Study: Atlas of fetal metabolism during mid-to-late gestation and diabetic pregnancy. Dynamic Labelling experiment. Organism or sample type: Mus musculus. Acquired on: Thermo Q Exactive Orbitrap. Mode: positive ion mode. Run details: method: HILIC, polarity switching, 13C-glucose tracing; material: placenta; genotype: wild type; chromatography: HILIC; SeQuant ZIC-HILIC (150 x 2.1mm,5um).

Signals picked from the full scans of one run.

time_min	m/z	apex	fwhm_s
25.90	177.0908	2.7e3	57
25.90	155.1176	2.6e3	84
25.90	308.1958	2.6e3	54
25.90	400.8861	2.5e3	30
25.95	109.1015	4.4e4	117
25.95	394.1880	4.1e3	124
25.95	537.1644	2.6e3	47
25.95	271.2259	2.4e3	54
25.95	194.0890	2.1e3	37
26.01	206.0666	3.5e3	221
26.01	214.2526	2.7e3	24
26.01	152.0704	2.7e3	74
26.01	275.2574	2.6e3	24
26.06	95.0607	5.0e4	20
26.06	144.9819	4.5e4	164
26.06	277.1790	2.8e3	44
26.06	252.9966	2.5e3	131
26.12	327.0771	2.4e3	60
26.12	224.1275	2.4e3	74
26.18	429.0586	2.7e4	40
26.18	115.9642	2.9e3	30
26.18	197.1169	2.1e3	60
26.23	106.0653	2.8e3	64
26.23	212.1271	2.6e3	37
26.23	395.9186	2.6e3	47
26.23	237.1843	2.2e3	44
26.29	95.0607	5.1e4	54
26.29	158.1901	5.8e3	47
26.29	112.0989	5.7e3	67
26.29	88.0397	3.1e3	77
26.29	262.1235	2.8e3	97
26.29	145.9852	2.7e3	17
26.29	148.1118	2.6e3	107
26.34	141.1132	1.5e4	54
26.34	174.1850	4.8e3	30
26.34	388.2103	3.2e3	30
26.34	241.2158	2.7e3	34
26.34	505.2195	2.6e3	37
26.40	95.0859	9.3e4	47
26.40	186.1486	2.7e3	64
26.40	184.0966	2.3e3	37
26.40	371.3145	2.1e3	54
26.46	186.2213	7.0e4	128
26.46	212.0810	5.9e3	64
26.46	166.1224	2.5e3	30
26.46	147.1126	2.4e3	60
26.46	169.0720	2.0e3	24
26.51	278.9024	2.5e3	70
26.51	167.1427	2.2e3	30
26.51	259.1686	2.2e3	34
26.51	167.1177	2.1e3	41
26.51	163.1479	2.1e3	34
26.57	100.0760	4.6e4	44
26.57	260.9060	2.3e3	37
26.57	388.2530	2.3e3	40
26.57	126.0219	2.0e3	17
26.62	212.1113	3.1e3	27
26.62	210.9622	3.0e3	54
26.62	482.4035	2.7e3	60
26.62	149.0959	2.4e3	30
26.68	254.1492	2.9e3	27
26.68	168.1017	2.6e3	50
26.68	254.1743	2.5e3	94
26.74	90.0917	5.0e4	40
26.74	148.0966	2.8e3	50
26.74	270.1329	2.6e3	40
26.79	143.0702	2.6e3	20
26.79	222.1483	2.6e3	101
26.79	302.1377	2.6e3	30
26.79	140.0817	2.6e3	27
26.85	95.0859	9.6e4	37
26.85	121.0648	3.4e3	67
26.85	285.1800	2.8e3	154
26.85	299.2574	2.5e3	40
26.90	128.1433	2.5e3	17
26.90	138.0172	2.2e3	33
26.90	277.1065	2.1e3	23
26.96	253.1791	2.9e3	74
27.01	224.0913	2.9e3	17
27.01	278.2015	2.6e3	54
27.01	149.0200	2.4e3	33
27.01	388.2104	2.3e3	47
27.01	174.1273	2.0e3	17
27.07	504.8599	2.8e3	91
27.07	139.0863	2.6e3	44
27.13	212.0863	1.4e4	34
27.13	334.1109	3.2e3	37
27.13	155.1176	2.9e3	37
27.13	87.0445	2.9e3	50
27.13	209.1282	2.3e3	17
27.13	163.1156	2.2e3	37
27.18	131.1623	6.4e4	50
27.18	112.1083	4.0e4	118
27.18	90.0553	2.9e3	47
27.24	120.0556	3.0e3	30
27.24	223.1686	2.8e3	27
27.24	184.1329	2.6e3	24
27.24	166.1072	2.4e3	27
27.24	182.0479	2.3e3	111
27.29	452.3202	2.9e3	34
